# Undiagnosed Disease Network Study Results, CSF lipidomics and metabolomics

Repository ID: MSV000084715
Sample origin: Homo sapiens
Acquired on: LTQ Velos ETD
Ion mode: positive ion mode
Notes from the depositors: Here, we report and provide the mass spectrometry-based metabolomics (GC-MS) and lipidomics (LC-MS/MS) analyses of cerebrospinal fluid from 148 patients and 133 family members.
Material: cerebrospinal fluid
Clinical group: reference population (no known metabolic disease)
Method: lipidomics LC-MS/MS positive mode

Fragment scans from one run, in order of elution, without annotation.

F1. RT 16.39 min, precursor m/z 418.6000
(100.0988 100); (119.0772 6); (101.1297 2)

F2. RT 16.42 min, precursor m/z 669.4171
(611.3761 100); (613.2054 17); (621.1771 5); (612.2121 5); (633.2734 4); (660.6023 4); (303.8944 4); (369.0879 4); (484.3374 3); (642.8050 3); (330.1814 3); (287.1589 3); (555.3387 2); (393.1845 2); (652.5214 2)

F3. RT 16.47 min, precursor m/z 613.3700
(501.2459 100); (500.2432 47); (557.3091 26); (445.1839 10); (444.1806 8); (556.3062 5); (499.2397 5); (613.3722 3)

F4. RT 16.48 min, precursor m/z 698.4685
(499.2396 100); (555.3021 71); (611.3656 11); (311.2953 10); (500.2239 8); (122.9868 7); (553.5434 7); (257.7120 7); (608.8209 6); (434.2964 6); (561.2691 6); (623.1305 6); (602.4590 6); (628.5211 6); (434.1243 6); (132.0508 6); (157.8587 6); (621.7245 5)

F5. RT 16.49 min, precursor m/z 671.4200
(559.2532 100); (612.2960 58); (615.3658 28); (431.1701 26); (487.2065 24); (541.3181 23); (613.3486 14); (503.3292 12); (375.1210 11); (611.2065 11); (485.2720 10); (553.2849 6); (653.4676 4); (614.1310 4); (654.4930 3); (635.1057 3); (555.1938 3); (586.0792 2); (598.3834 2); (554.5613 2)

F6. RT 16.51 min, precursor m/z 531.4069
(345.1712 100); (273.1599 42); (513.3698 41); (291.1593 30); (111.1211 9); (167.1722 5); (185.1690 4); (512.7131 3); (125.1144 3); (123.0175 2)

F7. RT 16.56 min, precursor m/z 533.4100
(346.2305 100); (347.2040 91); (514.4254 75); (515.4015 63); (345.2558 57); (274.1911 41); (273.1884 32); (275.2034 32); (292.1923 30); (291.1690 24); (293.1616 22); (111.1338 16); (167.1574 8); (185.1946 7); (125.1163 6); (112.1190 6); (513.4276 5); (168.1782 4); (123.0075 3)

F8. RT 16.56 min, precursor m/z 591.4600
(573.3622 100); (574.3753 89); (533.4424 57); (385.2765 35); (572.6564 26); (423.0630 25); (386.6775 21); (387.2952 21); (532.4634 16); (139.1032 8); (559.2444 8); (309.3260 8); (531.4532 7); (487.3620 6); (552.5020 6); (447.2892 5); (323.2661 5); (523.5115 5); (577.1453 5); (365.3118 4); (307.3107 4); (196.9675 4)

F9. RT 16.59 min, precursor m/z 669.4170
(613.2546 100); (611.2753 66); (393.1521 12); (390.9676 11); (609.3782 10); (369.3044 10); (429.1694 8); (651.3332 7); (483.4462 5); (402.0906 5); (428.2710 5); (593.3850 5); (427.1764 5); (513.5110 4); (500.2346 4); (379.0179 3); (413.3065 3); (268.2465 3); (392.0991 3); (301.8391 3); (411.4013 3); (565.1072 3)

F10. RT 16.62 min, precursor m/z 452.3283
(168.0568 100); (224.0902 25); (396.1870 23); (379.2176 2)

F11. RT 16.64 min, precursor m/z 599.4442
(389.3678 100); (105.0006 37); (298.3050 24); (162.1427 12); (565.1735 6); (462.8286 5); (227.1052 5); (197.1635 5); (204.1474 5); (267.9242 5); (201.1389 5); (311.2426 4)

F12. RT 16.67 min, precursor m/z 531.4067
(345.1703 100); (513.3597 45); (273.1670 40); (291.1548 30); (111.0807 10); (185.1858 4); (125.1063 2); (345.8130 2); (512.4362 2); (122.9689 2)

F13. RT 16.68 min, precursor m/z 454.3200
(170.0545 100); (168.0577 23); (169.0611 13); (226.1170 3)

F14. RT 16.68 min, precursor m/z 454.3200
(170.0425 100); (168.0922 32); (226.0881 25); (398.2585 25); (169.0836 18); (397.2887 9); (225.1390 7); (224.1035 6); (381.2205 3)

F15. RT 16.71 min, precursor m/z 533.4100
(347.1998 100); (515.3741 72); (346.2095 61); (275.1706 35); (293.1627 28); (345.2448 27); (274.1581 23); (514.4135 23); (273.2004 17); (292.1932 16); (291.1713 11); (111.1064 11); (185.2381 5); (167.1687 5); (125.0494 5); (112.1508 3); (168.1919 3); (513.3994 2); (169.1739 2)

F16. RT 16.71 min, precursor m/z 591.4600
(533.4990 100); (574.4539 83); (532.5128 31); (573.5284 21); (507.1090 15); (531.2366 12); (555.4632 11); (215.8360 8); (252.2597 8); (537.6187 7); (309.1772 6); (506.0317 6); (436.2047 5); (253.1613 5); (285.0898 4); (544.9674 3); (572.6660 3); (556.4197 3); (385.1406 2)

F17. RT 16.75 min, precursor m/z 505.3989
(496.9724 100); (487.4093 63); (488.4011 43); (445.2327 24); (384.9877 21); (469.0358 15); (464.0406 13); (386.2540 11); (446.4254 10); (448.2971 9); (499.1930 9); (449.3957 8); (459.5139 7); (475.6939 7); (470.0314 7); (443.0760 7); (420.2744 7); (467.1685 6); (425.7328 6); (378.2285 6); (417.2666 6); (297.2028 6)

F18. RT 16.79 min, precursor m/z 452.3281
(168.0715 100); (396.2476 24); (224.0970 23); (379.2127 2)

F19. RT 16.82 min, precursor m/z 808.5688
(650.4347 100); (649.4569 67); (621.4346 28); (666.4398 24); (184.0338 22); (648.5502 19); (537.2500 17); (678.4591 16); (762.5822 15); (694.4526 8); (222.0575 5); (620.6357 5); (634.4532 5); (606.4067 4); (677.4470 4); (477.3482 3); (478.3687 3); (550.3405 2)

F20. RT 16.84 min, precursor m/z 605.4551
(605.4481 100); (401.1636 46); (587.2048 38); (545.2758 33); (569.2773 33); (588.4724 28); (469.3934 22); (547.1691 18); (383.1773 15); (471.2289 12); (503.2619 12); (546.1463 11); (549.1510 11); (567.1945 9); (278.8581 8); (419.0895 8); (551.3697 7); (293.1429 6); (357.2918 6); (570.7341 6); (575.2132 5); (519.5847 5)

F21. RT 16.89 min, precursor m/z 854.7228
(496.5218 100); (496.1959 40); (440.1345 27); (195.0433 10); (796.6714 8); (196.0487 7); (495.5143 5); (184.0746 5); (569.3648 5); (656.4005 4); (814.1947 4); (525.8262 4); (708.9886 3); (113.9818 3); (712.1856 3); (254.2594 3); (230.2684 3); (358.2997 3); (165.2074 3); (820.0834 3)

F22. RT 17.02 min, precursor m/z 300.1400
(283.1799 100); (282.3356 32); (240.1314 27); (245.2094 15); (241.9674 11); (240.9191 11); (256.1545 6); (243.1023 4); (215.0267 3); (179.0938 3); (239.2210 3)

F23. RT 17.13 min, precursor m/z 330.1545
(186.0697 100); (268.2306 64); (312.2835 60); (270.2520 51); (145.1637 37); (269.3313 22); (311.2995 21); (207.1648 20); (258.2124 18); (272.1341 17); (313.2581 15); (238.1941 11); (237.2774 11); (189.0743 8); (256.2909 7); (321.9500 7); (288.9762 6); (148.1371 6); (252.0044 6); (271.0540 6); (219.1688 6); (73.0935 5)

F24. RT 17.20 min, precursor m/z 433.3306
(289.0802 100); (275.0554 91); (141.0525 80); (127.0638 62); (85.0946 44); (148.9875 27); (99.0802 23); (293.0874 22); (307.1794 22); (415.3231 13); (416.2167 12); (320.8913 6); (397.1102 6); (374.9955 5); (373.2509 4); (322.9838 3); (424.8550 2)

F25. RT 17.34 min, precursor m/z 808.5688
(650.4658 100); (621.4587 82); (666.4625 59); (537.2997 51); (184.0532 50); (762.6197 35); (649.5331 27); (620.5718 16); (606.3961 16); (222.0487 11); (648.4656 10); (477.2977 8); (622.4519 7); (425.1984 5); (478.3419 5); (341.1939 5); (550.4227 4); (366.1826 3); (310.2309 3); (578.3622 2)

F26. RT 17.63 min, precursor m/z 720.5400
(184.0734 100); (185.0770 24); (186.0776 10); (124.9998 3)

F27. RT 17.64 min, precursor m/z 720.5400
(184.0400 100); (185.0256 29); (186.0108 8); (702.5623 2); (662.7033 2)

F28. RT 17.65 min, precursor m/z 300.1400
(283.1655 100); (282.1722 81); (242.0908 42); (240.9719 30); (254.1172 28); (137.0140 24); (245.0848 23); (257.2149 20); (180.1624 18); (266.2069 16); (171.2231 16); (243.1648 12); (237.0017 11); (169.1943 9); (226.2627 9); (159.0865 9); (239.9199 8); (111.1092 8); (214.9702 8); (155.8797 7); (264.2552 7); (131.1230 5)

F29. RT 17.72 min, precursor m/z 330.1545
(186.1661 100); (268.3307 76); (270.2200 72); (312.2905 49); (145.1672 36); (207.1936 32); (272.1076 26); (258.1527 22); (313.1461 20); (269.3304 18); (238.1989 15); (311.3018 11); (256.2778 10); (219.1859 10); (171.0970 10); (294.0314 10); (213.0334 8); (148.1077 7); (271.0796 7); (273.1716 6); (243.9773 6); (185.0240 6)

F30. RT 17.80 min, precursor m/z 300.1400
(267.2577 100); (282.2293 76); (283.2037 62); (247.3025 61); (125.1381 29); (153.2005 28); (167.1966 28); (223.2834 27); (177.2248 24); (195.2391 21); (181.2015 19); (123.0511 19); (85.1148 17); (95.0826 16); (245.0028 14); (137.1666 14); (197.1772 11); (239.9601 11); (142.1000 10); (171.1277 9); (198.9896 8); (241.1543 8)
